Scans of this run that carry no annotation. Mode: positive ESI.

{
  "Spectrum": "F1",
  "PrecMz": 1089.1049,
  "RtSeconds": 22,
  "Mz": [150.0914, 151.0934, 168.1022, 169.1054],
  "intensity": [91, 9, 100, 17]
}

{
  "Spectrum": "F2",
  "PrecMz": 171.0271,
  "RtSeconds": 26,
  "Mz": [119.0155, 120.9839, 134.0079, 134.1288, 134.9424, 142.0517, 147.9948, 148.0223, 149.9445, 152.0321, 153.0910, 161.0121, 162.0059, 171.0258],
  "intensity": [9, 8, 11, 13, 10, 30, 16, 28, 9, 5, 9, 7, 20, 100]
}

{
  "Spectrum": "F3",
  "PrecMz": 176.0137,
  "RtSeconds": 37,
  "Mz": [88.9495, 106.9939, 125.0021, 128.0228, 129.0169, 132.0049, 148.0138, 150.0117, 157.0115, 157.9972, 158.8318, 160.0874, 166.9878, 176.0115],
  "intensity": [23, 33, 68, 31, 19, 18, 32, 25, 23, 24, 44, 67, 23, 100]
}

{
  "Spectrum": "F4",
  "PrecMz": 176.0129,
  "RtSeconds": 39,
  "Mz": [84.9553, 116.9812, 125.0023, 132.0077, 137.9952, 139.0025, 142.9819, 152.9965, 158.0005, 159.0044, 160.0813, 165.9440, 166.9913, 176.0126],
  "intensity": [47, 56, 62, 65, 53, 45, 38, 38, 82, 41, 42, 47, 42, 100]
}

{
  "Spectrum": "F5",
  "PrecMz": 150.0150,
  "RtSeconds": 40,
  "Mz": [80.9923, 84.9600, 87.0514, 105.0228, 122.0200, 123.0105, 128.0176, 150.0152],
  "intensity": [9, 13, 12, 8, 12, 13, 20, 100]
}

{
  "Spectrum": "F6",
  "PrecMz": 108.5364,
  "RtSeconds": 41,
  "Mz": [77.9956, 87.0061, 96.0062, 105.0155],
  "intensity": [40, 100, 96, 62]
}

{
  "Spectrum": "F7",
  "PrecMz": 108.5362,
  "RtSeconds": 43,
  "Mz": [87.0035, 94.9930, 96.0050, 99.0174, 105.0037],
  "intensity": [92, 64, 100, 57, 36]
}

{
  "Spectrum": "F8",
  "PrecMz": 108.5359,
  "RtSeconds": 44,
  "Mz": [87.0052, 98.9701, 99.0240, 99.9501, 102.9459],
  "intensity": [100, 34, 41, 78, 94]
}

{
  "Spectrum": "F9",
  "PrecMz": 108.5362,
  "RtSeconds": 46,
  "Mz": [77.9574, 87.0032, 89.5032, 97.5151, 98.5115, 104.9117],
  "intensity": [7, 10, 11, 9, 100, 5]
}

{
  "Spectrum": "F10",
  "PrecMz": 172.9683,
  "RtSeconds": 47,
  "Mz": [84.9576, 99.0568, 120.9855, 124.9743, 125.9865, 133.0520, 133.9741, 142.9861, 143.9972, 150.0157, 156.9634, 162.0061, 162.0429, 172.9721],
  "intensity": [33, 19, 26, 21, 68, 21, 25, 95, 100, 97, 46, 63, 23, 56]
}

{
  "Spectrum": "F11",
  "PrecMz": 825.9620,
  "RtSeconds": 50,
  "Mz": [137.0593, 234.9772, 265.9049, 401.4370, 468.9758, 559.9420, 636.9936, 678.3055, 684.0786, 689.9871, 693.9794, 714.7750, 822.0203, 825.9620],
  "intensity": [5, 5, 5, 5, 6, 9, 10, 5, 6, 6, 7, 6, 10, 100]
}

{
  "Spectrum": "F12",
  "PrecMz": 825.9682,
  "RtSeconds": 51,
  "Mz": [256.9680, 319.9335, 337.8941, 467.9167, 469.9308, 525.9356, 535.5210, 543.8683, 543.9791, 561.9317, 594.7251, 630.7514, 650.7574, 825.9687],
  "intensity": [5, 4, 4, 6, 8, 5, 5, 7, 5, 5, 5, 7, 8, 100]
}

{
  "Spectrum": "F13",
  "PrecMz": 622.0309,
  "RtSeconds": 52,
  "Mz": [247.9321, 274.9375, 289.0885, 331.9523, 333.9501, 337.1002, 338.9092, 367.0480, 424.8571, 464.8383, 539.7070, 539.8925, 557.9857, 622.0308],
  "intensity": [8, 5, 5, 6, 5, 5, 5, 5, 5, 5, 6, 9, 8, 100]
}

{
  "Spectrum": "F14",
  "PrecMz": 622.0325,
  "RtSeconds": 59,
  "Mz": [180.8615, 247.0382, 247.9371, 260.9988, 337.1063, 351.9430, 356.3208, 359.9905, 412.3494, 412.8856, 413.8746, 539.9774, 555.8274, 622.0318],
  "intensity": [6, 8, 6, 6, 10, 6, 6, 7, 6, 7, 7, 10, 6, 100]
}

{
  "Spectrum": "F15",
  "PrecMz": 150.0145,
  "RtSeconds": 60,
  "Mz": [84.9595, 122.0206, 128.0183, 132.0103, 134.9905, 138.0289, 146.0229, 147.0301, 150.0128],
  "intensity": [12, 6, 6, 12, 7, 8, 12, 7, 100]
}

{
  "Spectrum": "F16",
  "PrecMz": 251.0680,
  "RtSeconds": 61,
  "Mz": [136.0555, 158.0158, 177.9177, 199.9312, 200.9445, 204.0673, 206.0007, 211.9699, 216.9334, 225.9304, 226.9892, 227.0276, 234.9537, 251.0704],
  "intensity": [11, 8, 6, 7, 9, 9, 4, 5, 5, 8, 7, 9, 41, 100]
}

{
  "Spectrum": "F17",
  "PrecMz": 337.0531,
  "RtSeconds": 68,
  "Mz": [105.0336, 107.0803, 112.0520, 127.0404, 187.0831, 226.0882, 237.0258, 255.0365, 259.9456, 273.0691, 274.8785, 277.8351, 303.6757, 337.0527],
  "intensity": [3, 2, 3, 4, 2, 2, 3, 2, 2, 2, 2, 2, 2, 100]
}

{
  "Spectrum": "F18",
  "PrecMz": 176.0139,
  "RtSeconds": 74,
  "Mz": [97.0659, 111.9666, 124.9919, 125.0077, 130.9653, 137.0275, 145.0085, 149.0596, 154.0691, 156.9597, 158.0074, 164.0067, 164.9675, 176.0165],
  "intensity": [66, 48, 45, 100, 43, 52, 45, 47, 71, 81, 52, 57, 55, 52]
}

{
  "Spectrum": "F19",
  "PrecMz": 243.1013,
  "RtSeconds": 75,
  "Mz": [131.0479, 159.0432, 186.9419, 189.0539, 190.0584, 201.0498, 203.0680, 208.9323, 210.1484, 219.0512, 221.0264, 229.0864, 229.2800, 243.1044],
  "intensity": [13, 25, 11, 48, 17, 12, 11, 12, 10, 20, 15, 18, 11, 100]
}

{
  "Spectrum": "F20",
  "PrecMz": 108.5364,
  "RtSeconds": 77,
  "Mz": [86.9947, 96.0071, 97.8599],
  "intensity": [100, 65, 52]
}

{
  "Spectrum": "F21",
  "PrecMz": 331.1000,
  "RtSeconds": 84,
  "Mz": [105.0340, 149.0583, 167.0748, 191.0693, 203.0714, 213.0227, 279.0501, 279.0787, 287.1104, 297.0581, 297.0882, 311.1125, 312.1230, 331.0999],
  "intensity": [26, 6, 3, 4, 2, 2, 3, 5, 6, 11, 5, 3, 3, 100]
}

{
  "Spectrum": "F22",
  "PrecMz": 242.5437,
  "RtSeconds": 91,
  "Mz": [79.0210, 107.0451, 119.0863, 132.9846, 139.0758, 167.0700, 169.0659, 172.0357, 173.0600, 177.0558, 189.0548, 201.0553, 230.0437, 239.0510],
  "intensity": [44, 35, 51, 55, 47, 40, 45, 36, 69, 100, 52, 60, 71, 47]
}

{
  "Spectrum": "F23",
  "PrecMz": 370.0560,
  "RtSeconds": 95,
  "Mz": [97.0635, 105.0329, 117.0360, 145.0276, 146.0343, 147.0441, 153.1266, 171.1367, 177.0546, 178.0582, 195.0790, 197.0091, 215.0215, 248.9931],
  "intensity": [5, 5, 9, 32, 7, 6, 7, 11, 100, 12, 9, 7, 6, 5]
}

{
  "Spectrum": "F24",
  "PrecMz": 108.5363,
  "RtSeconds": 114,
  "Mz": [84.9958, 87.0019, 96.0087, 97.0170, 104.0007],
  "intensity": [27, 29, 100, 19, 18]
}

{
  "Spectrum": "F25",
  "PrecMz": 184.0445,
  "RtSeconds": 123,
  "Mz": [97.9674, 141.9577, 143.9591, 143.9874, 159.9698, 160.0707, 160.9647, 161.0230, 164.9781, 170.0453, 170.1420, 173.0404, 178.9525, 184.0460],
  "intensity": [11, 30, 10, 10, 100, 11, 11, 13, 16, 18, 10, 13, 12, 23]
}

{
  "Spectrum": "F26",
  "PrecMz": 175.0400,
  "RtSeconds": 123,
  "Mz": [91.0535, 106.9906, 113.9872, 120.0796, 131.9695, 146.0347, 149.0000, 151.9810, 152.0261, 155.0254, 164.0354, 164.9997, 168.0186, 175.0406],
  "intensity": [55, 40, 32, 42, 65, 30, 29, 29, 33, 35, 37, 65, 74, 100]
}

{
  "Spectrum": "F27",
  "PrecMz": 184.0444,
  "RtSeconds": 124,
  "Mz": [91.0539, 97.9673, 105.0682, 112.0076, 113.9643, 120.0834, 141.9578, 159.9698, 161.0367, 162.0084, 168.0231, 170.0426, 181.9739, 184.0436],
  "intensity": [31, 10, 10, 13, 35, 10, 16, 100, 10, 10, 11, 11, 11, 23]
}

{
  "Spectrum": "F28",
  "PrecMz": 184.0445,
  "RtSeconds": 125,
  "Mz": [95.0488, 113.9542, 121.1003, 131.9770, 142.9853, 149.0581, 156.1368, 159.9687, 162.0048, 162.0281, 163.0057, 163.1137, 180.0545, 182.0565],
  "intensity": [11, 15, 25, 11, 13, 15, 10, 100, 18, 11, 12, 15, 11, 13]
}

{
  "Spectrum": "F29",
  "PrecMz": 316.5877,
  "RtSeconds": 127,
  "Mz": [105.0287, 145.0316, 148.0625, 149.0595, 150.0616, 158.9969, 175.0394, 177.0547, 179.0712, 199.0005, 228.1376, 272.0625, 281.0637, 309.0183],
  "intensity": [8, 14, 10, 100, 8, 18, 10, 21, 13, 8, 11, 29, 12, 10]
}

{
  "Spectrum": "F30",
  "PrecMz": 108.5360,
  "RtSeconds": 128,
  "Mz": [86.0025, 87.0041, 89.9424, 95.0341, 96.0103, 98.0061, 105.0194, 105.9630],
  "intensity": [20, 100, 17, 25, 81, 25, 22, 9]
}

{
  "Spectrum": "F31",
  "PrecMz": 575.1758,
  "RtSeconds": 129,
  "Mz": [137.0539, 175.0383, 176.0710, 179.0682, 190.0808, 207.0694, 234.1142, 251.0717, 345.2444, 369.1176, 373.1302, 557.2144, 572.1689, 575.1749],
  "intensity": [2, 3, 3, 2, 3, 3, 10, 2, 3, 2, 3, 5, 6, 100]
}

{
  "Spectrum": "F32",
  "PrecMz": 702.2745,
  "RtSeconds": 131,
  "Mz": [145.0298, 149.0637, 149.0821, 150.0906, 152.0705, 170.0826, 175.0381, 177.0552, 325.1089, 326.1111, 355.1127, 684.2660, 685.2767, 702.2777],
  "intensity": [18, 12, 39, 26, 21, 42, 14, 90, 16, 12, 18, 14, 23, 100]
}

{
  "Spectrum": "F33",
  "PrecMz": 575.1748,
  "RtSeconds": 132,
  "Mz": [161.0617, 162.0698, 177.0513, 207.0624, 237.0850, 249.0162, 345.2478, 349.1405, 490.1179, 496.8840, 501.6721, 510.2163, 573.1443, 575.1761],
  "intensity": [4, 4, 10, 5, 3, 3, 4, 5, 3, 3, 3, 4, 3, 100]
}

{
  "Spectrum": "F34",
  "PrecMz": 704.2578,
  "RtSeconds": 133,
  "Mz": [145.0280, 149.0850, 150.0919, 152.0707, 170.0824, 175.0403, 177.0549, 178.0581, 325.1121, 337.1050, 507.1757, 684.2653, 702.2771, 704.2569],
  "intensity": [16, 33, 38, 13, 17, 10, 100, 12, 10, 11, 23, 14, 98, 69]
}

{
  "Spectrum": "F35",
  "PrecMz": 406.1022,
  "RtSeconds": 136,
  "Mz": [85.0271, 127.0003, 177.0498, 203.0295, 227.1657, 229.0873, 241.0917, 243.1282, 303.0903, 325.0762, 326.0159, 395.0616, 396.9831, 406.1037],
  "intensity": [25, 19, 17, 22, 21, 20, 17, 19, 35, 23, 18, 29, 19, 100]
}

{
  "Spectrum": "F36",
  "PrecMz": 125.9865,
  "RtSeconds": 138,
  "Mz": [84.9593, 86.9965, 102.9694, 112.9777],
  "intensity": [100, 10, 33, 6]
}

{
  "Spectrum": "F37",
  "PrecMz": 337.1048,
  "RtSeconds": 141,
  "Mz": [196.1105, 207.0634, 219.0138, 220.0914, 240.0119, 277.0041, 280.9406, 294.9040, 295.9155, 299.0439, 304.0969, 305.0842, 312.9187, 337.1050],
  "intensity": [5, 21, 5, 6, 6, 5, 6, 8, 7, 9, 8, 10, 12, 100]
}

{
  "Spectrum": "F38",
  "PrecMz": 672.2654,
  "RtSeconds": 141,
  "Mz": [121.0656, 147.0421, 175.0396, 177.0548, 178.0581, 207.0658, 208.0674, 325.1081, 339.1102, 347.0794, 369.1193, 476.1932, 654.2612, 672.2656],
  "intensity": [13, 10, 14, 80, 10, 100, 16, 11, 8, 9, 20, 7, 10, 32]
}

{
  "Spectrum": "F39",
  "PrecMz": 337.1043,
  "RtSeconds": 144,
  "Mz": [117.0326, 134.0385, 145.0267, 177.0037, 177.0552, 191.0766, 207.0582, 243.1295, 268.0300, 285.0545, 296.9196, 317.0569, 335.0629, 337.1029],
  "intensity": [5, 5, 9, 5, 11, 5, 6, 5, 6, 6, 6, 8, 5, 100]
}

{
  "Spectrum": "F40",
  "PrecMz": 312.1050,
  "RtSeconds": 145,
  "Mz": [98.9747, 149.0617, 158.9958, 167.0718, 177.0071, 193.0488, 207.0706, 227.0245, 240.0842, 252.0873, 282.0907, 285.0934, 303.1063, 312.1043],
  "intensity": [11, 11, 13, 12, 13, 9, 9, 8, 34, 11, 12, 9, 18, 100]
}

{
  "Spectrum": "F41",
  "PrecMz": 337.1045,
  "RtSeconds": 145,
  "Mz": [98.9743, 137.0612, 161.0609, 172.0939, 177.0540, 206.0977, 213.1436, 215.0182, 269.0516, 273.1186, 275.2294, 318.2273, 335.0770, 337.1051],
  "intensity": [4, 10, 4, 4, 11, 5, 5, 4, 8, 4, 4, 4, 4, 100]
}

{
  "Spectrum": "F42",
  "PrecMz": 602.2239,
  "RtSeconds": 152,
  "Mz": [147.0419, 151.0387, 175.0392, 175.0633, 190.0866, 216.0967, 234.1130, 235.1152, 355.0908, 396.1685, 515.1194, 561.1243, 599.1771, 602.2264],
  "intensity": [6, 7, 6, 5, 15, 10, 100, 8, 5, 12, 6, 6, 9, 42]
}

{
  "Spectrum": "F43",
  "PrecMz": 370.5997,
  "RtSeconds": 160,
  "Mz": [119.0556, 165.0595, 175.0374, 177.0521, 191.0323, 207.0649, 219.0148, 239.1261, 263.0616, 278.8212, 303.0053, 326.0721, 335.0791, 354.8881],
  "intensity": [29, 22, 16, 28, 16, 100, 16, 12, 13, 14, 14, 55, 21, 14]
}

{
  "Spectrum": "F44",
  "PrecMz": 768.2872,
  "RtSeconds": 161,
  "Mz": [145.0302, 175.0630, 177.0544, 189.0818, 190.0833, 216.1012, 233.1030, 234.1131, 235.1146, 373.1267, 396.1642, 441.1695, 571.2048, 768.2864],
  "intensity": [4, 9, 17, 4, 4, 5, 12, 100, 16, 6, 6, 5, 13, 58]
}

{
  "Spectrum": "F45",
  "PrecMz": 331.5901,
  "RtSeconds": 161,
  "Mz": [149.0601, 167.0665, 175.0379, 201.0055, 207.0357, 207.0634, 219.0181, 220.0259, 237.0257, 287.0658, 296.0769, 297.0749, 305.0814, 326.0817],
  "intensity": [50, 16, 45, 15, 15, 62, 19, 12, 14, 21, 100, 15, 34, 13]
}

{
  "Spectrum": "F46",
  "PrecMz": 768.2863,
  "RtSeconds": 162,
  "Mz": [177.0539, 190.0862, 207.0679, 216.0994, 233.1068, 234.1122, 235.1169, 396.1680, 397.1807, 528.5852, 571.2109, 720.2530, 765.2715, 768.2849],
  "intensity": [30, 13, 11, 7, 27, 100, 16, 18, 10, 5, 16, 6, 8, 70]
}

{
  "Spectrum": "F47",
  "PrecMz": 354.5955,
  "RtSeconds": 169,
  "Mz": [129.0555, 153.0173, 177.0514, 179.0240, 203.0238, 207.0558, 262.0858, 272.8708, 303.0867, 325.0059, 325.0775, 334.0801, 343.0895, 344.0911],
  "intensity": [11, 17, 15, 11, 11, 9, 9, 10, 64, 9, 48, 61, 100, 11]
}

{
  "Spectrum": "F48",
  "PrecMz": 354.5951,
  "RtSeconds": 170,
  "Mz": [124.9833, 153.0177, 161.0094, 177.0543, 178.0613, 201.0080, 201.0551, 219.0125, 234.9897, 237.0294, 303.0883, 325.0781, 334.0843, 343.0886],
  "intensity": [17, 43, 17, 51, 16, 19, 40, 16, 17, 25, 100, 75, 83, 58]
}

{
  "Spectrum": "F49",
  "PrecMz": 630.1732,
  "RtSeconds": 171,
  "Mz": [129.0531, 153.0189, 177.0564, 286.0443, 301.0712, 303.0865, 304.0913, 331.1037, 395.0662, 449.1468, 465.1416, 476.1147, 611.2067, 630.1783],
  "intensity": [11, 15, 25, 15, 78, 100, 14, 12, 17, 16, 22, 14, 16, 23]
}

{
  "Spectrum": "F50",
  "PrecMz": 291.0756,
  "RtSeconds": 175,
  "Mz": [137.0618, 140.0035, 158.0122, 176.0243, 204.0170, 222.0289, 229.0846, 231.0749, 233.0624, 234.0672, 240.0372, 265.0671, 277.0894, 279.0702],
  "intensity": [12, 14, 9, 11, 42, 100, 9, 10, 13, 10, 11, 20, 12, 10]
}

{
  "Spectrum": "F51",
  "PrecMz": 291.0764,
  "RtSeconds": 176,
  "Mz": [137.0611, 140.0021, 178.0763, 181.0499, 186.0149, 204.0159, 222.0290, 222.0656, 223.0371, 240.0405, 245.0465, 251.0746, 265.0837, 269.0796],
  "intensity": [48, 44, 49, 53, 74, 100, 94, 36, 48, 65, 49, 61, 71, 42]
}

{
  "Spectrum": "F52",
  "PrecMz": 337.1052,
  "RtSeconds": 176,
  "Mz": [137.0605, 140.0018, 145.0250, 162.0296, 177.0562, 204.0156, 207.0665, 262.9676, 290.0542, 294.9292, 317.0596, 321.1024, 329.1130, 337.1040],
  "intensity": [8, 5, 8, 4, 5, 6, 15, 4, 5, 7, 5, 4, 5, 100]
}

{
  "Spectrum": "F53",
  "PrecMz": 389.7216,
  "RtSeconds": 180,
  "Mz": [86.0960, 130.0642, 177.0544, 185.1054, 212.1442, 237.1340, 254.1658, 269.0473, 340.2079, 354.1973, 354.7015, 375.7235, 376.2243, 389.7231],
  "intensity": [10, 4, 5, 5, 4, 5, 8, 4, 7, 8, 8, 12, 8, 100]
}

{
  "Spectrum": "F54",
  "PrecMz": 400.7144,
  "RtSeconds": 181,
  "Mz": [149.0609, 153.0552, 177.0506, 224.0522, 309.1939, 339.0800, 343.0988, 371.0676, 385.0991, 389.7144, 390.2263, 391.1054, 399.0815, 400.7161],
  "intensity": [16, 27, 22, 16, 17, 24, 16, 20, 38, 17, 22, 16, 14, 100]
}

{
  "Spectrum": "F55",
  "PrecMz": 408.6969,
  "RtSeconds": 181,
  "Mz": [147.0480, 165.0589, 195.0753, 207.0678, 224.0596, 228.0228, 287.0479, 319.0284, 325.1053, 368.8877, 379.1756, 400.1232, 400.1824, 408.6964],
  "intensity": [11, 12, 12, 19, 11, 11, 13, 12, 12, 12, 37, 12, 22, 100]
}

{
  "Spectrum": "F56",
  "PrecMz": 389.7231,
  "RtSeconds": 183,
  "Mz": [125.0592, 137.0562, 147.0520, 167.0653, 204.0664, 237.1369, 238.1659, 277.0974, 292.9185, 335.0535, 339.1345, 340.2123, 375.2343, 389.7222],
  "intensity": [15, 31, 17, 22, 14, 23, 15, 17, 14, 14, 17, 36, 17, 100]
}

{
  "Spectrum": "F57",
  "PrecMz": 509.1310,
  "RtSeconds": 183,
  "Mz": [119.0511, 149.0639, 175.0373, 205.0147, 206.1400, 207.0657, 281.0831, 377.0536, 395.0681, 396.0835, 427.2087, 436.1066, 473.2222, 509.1296],
  "intensity": [18, 15, 51, 13, 15, 49, 32, 28, 20, 12, 17, 16, 13, 100]
}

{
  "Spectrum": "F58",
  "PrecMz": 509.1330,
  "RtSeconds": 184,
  "Mz": [119.0464, 147.0462, 161.0587, 177.0517, 197.1078, 207.0642, 229.0842, 281.0759, 418.6893, 427.2220, 473.2149, 494.1782, 495.1947, 509.1316],
  "intensity": [16, 21, 17, 20, 16, 31, 18, 18, 15, 16, 24, 100, 21, 27]
}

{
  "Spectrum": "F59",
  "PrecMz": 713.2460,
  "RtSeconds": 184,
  "Mz": [177.0547, 178.0715, 201.0499, 207.0704, 293.0832, 305.0834, 306.0891, 325.1127, 337.1068, 338.1164, 355.1156, 439.0589, 517.1721, 711.2162],
  "intensity": [66, 26, 59, 22, 24, 58, 29, 44, 77, 24, 100, 27, 31, 24]
}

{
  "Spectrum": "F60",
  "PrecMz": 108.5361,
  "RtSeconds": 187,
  "Mz": [82.0142, 87.0057, 96.0086, 99.9462],
  "intensity": [50, 65, 100, 38]
}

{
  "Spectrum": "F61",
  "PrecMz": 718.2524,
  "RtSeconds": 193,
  "Mz": [137.0592, 145.0252, 151.0398, 177.0538, 181.0534, 191.0720, 209.0829, 325.1164, 355.1295, 387.1491, 388.1435, 417.1637, 418.1559, 718.2519],
  "intensity": [25, 11, 15, 12, 12, 48, 100, 14, 12, 84, 15, 14, 14, 16]
}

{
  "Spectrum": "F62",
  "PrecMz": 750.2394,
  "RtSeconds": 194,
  "Mz": [161.0599, 167.0714, 177.0509, 181.0485, 191.0692, 193.0843, 209.0824, 417.1567, 450.1599, 603.1840, 604.1832, 621.2015, 748.2602, 750.2366],
  "intensity": [17, 22, 13, 10, 23, 17, 35, 73, 17, 31, 15, 14, 13, 100]
}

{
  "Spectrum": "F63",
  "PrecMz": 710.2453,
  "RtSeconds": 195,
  "Mz": [147.0431, 153.0542, 177.0616, 249.0878, 353.1006, 355.1189, 367.1198, 385.1177, 468.1349, 500.1514, 501.1625, 512.1662, 530.1722, 531.1655],
  "intensity": [15, 89, 16, 18, 16, 37, 16, 17, 33, 100, 38, 22, 45, 20]
}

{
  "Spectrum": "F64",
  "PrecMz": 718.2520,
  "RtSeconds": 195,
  "Mz": [137.0594, 151.0400, 163.0770, 177.0537, 181.0480, 181.0876, 191.0708, 209.0818, 223.0443, 263.0930, 325.1099, 355.1174, 387.1456, 388.1479],
  "intensity": [14, 30, 15, 25, 15, 14, 82, 100, 15, 13, 17, 19, 67, 35]
}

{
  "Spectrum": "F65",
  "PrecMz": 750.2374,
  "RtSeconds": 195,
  "Mz": [137.0633, 167.0697, 177.0544, 181.0495, 205.0823, 207.0648, 209.0817, 219.0967, 263.0889, 266.8916, 387.1543, 417.1557, 418.1523, 750.2363],
  "intensity": [23, 39, 31, 28, 20, 24, 73, 18, 20, 18, 25, 39, 27, 100]
}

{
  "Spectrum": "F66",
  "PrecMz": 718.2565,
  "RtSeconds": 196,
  "Mz": [137.0580, 151.0393, 177.0542, 191.0681, 192.0764, 207.0669, 209.0811, 219.0975, 294.0870, 325.1110, 355.1139, 357.1359, 387.1461, 417.1547],
  "intensity": [29, 43, 39, 83, 22, 24, 59, 19, 25, 27, 34, 23, 100, 22]
}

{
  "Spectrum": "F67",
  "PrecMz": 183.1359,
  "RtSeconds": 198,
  "Mz": [113.9659, 115.9666, 140.9475, 142.9840, 157.9703, 159.9693, 161.0350, 172.9692, 173.9682, 176.9846, 177.9831, 180.0518, 180.9676, 183.1349],
  "intensity": [16, 9, 8, 25, 8, 46, 9, 7, 7, 14, 9, 9, 13, 100]
}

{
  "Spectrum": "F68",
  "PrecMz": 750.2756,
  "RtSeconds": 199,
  "Mz": [167.0779, 175.0406, 177.0552, 191.0720, 234.1122, 325.1208, 355.1083, 396.1667, 517.1588, 525.1747, 557.1702, 621.6364, 711.9431, 750.2742],
  "intensity": [20, 45, 32, 23, 100, 44, 23, 22, 22, 29, 25, 21, 31, 66]
}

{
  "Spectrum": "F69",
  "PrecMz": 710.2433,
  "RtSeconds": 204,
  "Mz": [151.0735, 153.0554, 177.0535, 293.0867, 305.0775, 355.1176, 385.1316, 468.1276, 469.1294, 500.1518, 501.1610, 530.1635, 579.0685, 694.2430],
  "intensity": [22, 79, 25, 18, 18, 31, 22, 40, 25, 48, 31, 100, 17, 18]
}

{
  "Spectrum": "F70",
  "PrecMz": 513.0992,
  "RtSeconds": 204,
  "Mz": [145.0263, 148.0148, 151.0703, 158.9971, 177.0574, 188.1054, 199.0383, 236.2550, 259.0959, 337.0210, 337.0505, 486.1467, 507.5054, 513.0942],
  "intensity": [17, 9, 9, 12, 19, 12, 40, 10, 11, 9, 21, 9, 11, 100]
}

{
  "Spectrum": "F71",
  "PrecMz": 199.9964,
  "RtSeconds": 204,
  "Mz": [154.9642, 157.9580, 158.0042, 158.9570, 174.9880, 175.9758, 175.9918, 176.0136, 176.9820, 178.0169, 178.1046, 180.9464, 194.9897, 199.9958],
  "intensity": [10, 9, 18, 19, 10, 11, 11, 58, 47, 9, 12, 9, 44, 100]
}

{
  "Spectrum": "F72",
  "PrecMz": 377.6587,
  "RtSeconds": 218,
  "Mz": [161.0632, 259.1131, 285.1014, 285.1200, 325.1490, 335.1922, 346.6878, 354.1493, 354.6585, 355.6609, 362.6555, 369.1584, 373.2268, 377.6592],
  "intensity": [5, 4, 4, 4, 5, 5, 4, 7, 6, 5, 8, 13, 5, 100]
}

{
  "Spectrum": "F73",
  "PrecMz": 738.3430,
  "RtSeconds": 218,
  "Mz": [147.0438, 177.0548, 293.0854, 325.1079, 338.1058, 352.1024, 355.1158, 377.6529, 524.7603, 557.1597, 589.9469, 720.3262, 736.3668, 738.3431],
  "intensity": [7, 9, 6, 10, 7, 7, 16, 10, 9, 7, 7, 13, 17, 100]
}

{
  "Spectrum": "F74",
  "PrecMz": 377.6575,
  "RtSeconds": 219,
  "Mz": [117.0673, 167.0768, 189.0683, 193.0758, 207.0678, 251.0664, 274.1348, 275.1254, 310.0721, 330.8991, 335.1795, 340.1449, 356.0769, 377.6598],
  "intensity": [13, 13, 14, 18, 15, 15, 13, 14, 14, 14, 13, 14, 24, 100]
}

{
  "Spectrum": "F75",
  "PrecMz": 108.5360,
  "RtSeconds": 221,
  "Mz": [79.5204, 85.9833, 87.0041, 95.0303, 97.5120, 98.5120],
  "intensity": [15, 5, 9, 10, 7, 100]
}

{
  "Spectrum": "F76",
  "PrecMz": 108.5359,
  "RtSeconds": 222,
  "Mz": [87.0046, 90.9478, 95.0103, 95.9875, 100.1084, 107.0129],
  "intensity": [100, 26, 40, 39, 19, 70]
}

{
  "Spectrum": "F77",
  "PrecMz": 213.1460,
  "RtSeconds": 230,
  "Mz": [84.9594, 88.9553, 99.9861, 125.9848, 133.9785, 142.9833, 143.9961, 153.0751, 162.0058, 167.0138, 172.9658, 190.0101, 192.9800, 213.1461],
  "intensity": [8, 3, 7, 4, 3, 16, 11, 5, 7, 4, 8, 3, 4, 100]
}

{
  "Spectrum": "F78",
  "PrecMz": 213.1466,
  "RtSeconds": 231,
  "Mz": [102.9719, 125.9826, 143.9968, 145.0054, 154.9956, 162.0034, 167.9471, 169.9398, 173.9615, 177.1339, 193.9478, 195.1252, 204.1652, 213.1478],
  "intensity": [3, 12, 9, 4, 5, 4, 4, 5, 4, 4, 4, 10, 4, 100]
}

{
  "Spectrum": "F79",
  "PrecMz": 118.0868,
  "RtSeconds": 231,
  "Mz": [117.0740, 118.0625, 118.0865, 118.1236],
  "intensity": [11, 8, 100, 11]
}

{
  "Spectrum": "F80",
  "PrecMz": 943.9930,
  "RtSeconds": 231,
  "Mz": [159.1138, 201.1034, 203.1079, 225.0139, 418.8943, 432.0951, 635.9822, 656.7314, 704.8052, 747.2081, 783.0586, 863.2592, 870.1276, 943.9865],
  "intensity": [8, 9, 9, 9, 9, 8, 10, 9, 10, 9, 8, 10, 12, 100]
}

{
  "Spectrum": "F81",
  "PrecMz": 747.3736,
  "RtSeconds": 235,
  "Mz": [337.1060, 374.6765, 383.6769, 384.1750, 385.1942, 385.6811, 386.1784, 572.2747, 720.3573, 722.3820, 723.4014, 732.3651, 733.3806, 747.3723],
  "intensity": [6, 11, 100, 45, 9, 7, 8, 7, 13, 32, 9, 25, 9, 69]
}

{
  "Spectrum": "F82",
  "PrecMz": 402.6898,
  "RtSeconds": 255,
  "Mz": [130.0653, 131.0698, 171.0555, 270.0744, 331.1541, 338.1626, 338.6596, 339.1537, 353.1758, 353.6696, 388.6928, 389.1916, 395.4710, 402.6899],
  "intensity": [20, 3, 2, 2, 2, 4, 2, 3, 4, 2, 4, 2, 2, 100]
}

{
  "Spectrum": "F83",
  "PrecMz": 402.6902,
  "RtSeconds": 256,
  "Mz": [130.0648, 269.1562, 274.1241, 285.1154, 297.1272, 327.1355, 337.1636, 338.1583, 345.1488, 353.6688, 371.0706, 388.6912, 393.6935, 402.6905],
  "intensity": [11, 1, 1, 2, 2, 2, 1, 2, 1, 2, 1, 8, 1, 100]
}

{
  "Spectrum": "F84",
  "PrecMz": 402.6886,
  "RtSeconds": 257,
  "Mz": [130.0653, 195.0550, 291.1380, 317.9533, 322.8879, 330.1336, 338.1560, 339.1577, 339.8573, 352.8933, 363.1162, 388.6996, 401.0952, 402.6908],
  "intensity": [11, 2, 3, 3, 2, 2, 3, 6, 3, 2, 2, 7, 3, 100]
}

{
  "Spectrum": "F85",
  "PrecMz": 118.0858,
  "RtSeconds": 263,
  "Mz": [115.5040, 118.0853],
  "intensity": [12, 100]
}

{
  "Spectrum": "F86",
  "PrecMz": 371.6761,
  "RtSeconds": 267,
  "Mz": [120.0715, 163.0825, 177.0617, 243.0640, 257.1064, 278.0676, 327.6507, 328.1551, 338.3854, 340.6639, 349.6597, 350.1685, 362.6685, 371.6762],
  "intensity": [2, 3, 2, 3, 2, 2, 9, 4, 2, 12, 7, 2, 3, 100]
}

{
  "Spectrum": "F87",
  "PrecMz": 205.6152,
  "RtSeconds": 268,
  "Mz": [137.0541, 149.1284, 150.0314, 154.0760, 156.0390, 156.9773, 172.0322, 185.1015, 187.0539, 194.1062, 195.1101, 197.1163, 198.7750, 203.1120],
  "intensity": [7, 7, 11, 8, 7, 7, 7, 26, 7, 100, 10, 7, 8, 80]
}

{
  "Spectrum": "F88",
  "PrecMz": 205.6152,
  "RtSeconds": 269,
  "Mz": [111.0442, 133.9795, 142.9871, 146.9974, 149.1277, 172.1127, 176.0986, 179.0477, 182.0516, 185.1070, 189.1142, 193.0734, 194.1056, 203.1116],
  "intensity": [9, 8, 8, 9, 9, 19, 16, 10, 18, 19, 9, 9, 100, 90]
}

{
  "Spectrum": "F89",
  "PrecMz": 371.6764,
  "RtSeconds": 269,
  "Mz": [137.0594, 149.0564, 151.0415, 252.0404, 312.1350, 314.0769, 328.0708, 335.6643, 340.6675, 341.1636, 343.0867, 349.6665, 350.8736, 371.6757],
  "intensity": [7, 8, 8, 8, 10, 8, 8, 13, 11, 10, 24, 8, 8, 100]
}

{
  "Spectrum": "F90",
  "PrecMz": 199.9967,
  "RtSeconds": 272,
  "Mz": [81.0715, 110.0670, 125.0013, 158.9614, 171.1231, 174.9755, 175.9765, 176.0130, 176.2271, 176.9812, 177.0416, 181.1149, 186.0526, 199.9957],
  "intensity": [12, 11, 22, 20, 15, 16, 17, 53, 13, 43, 11, 31, 16, 100]
}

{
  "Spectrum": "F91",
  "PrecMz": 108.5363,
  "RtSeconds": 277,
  "Mz": [83.3295, 87.0042, 96.0080, 96.5149, 98.4787, 98.5115],
  "intensity": [7, 27, 11, 7, 8, 100]
}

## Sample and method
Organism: Citrus sinensis
Acquired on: maXis 4G
Study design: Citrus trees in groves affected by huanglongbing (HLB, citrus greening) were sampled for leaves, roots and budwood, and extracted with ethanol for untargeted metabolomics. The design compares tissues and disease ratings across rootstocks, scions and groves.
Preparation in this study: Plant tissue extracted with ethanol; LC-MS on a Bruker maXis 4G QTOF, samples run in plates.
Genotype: rootstock: Sour Orange
Strain: Parson Brown
Health: Unclassified
Hlb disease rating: 0.5
Material: Budwood
Data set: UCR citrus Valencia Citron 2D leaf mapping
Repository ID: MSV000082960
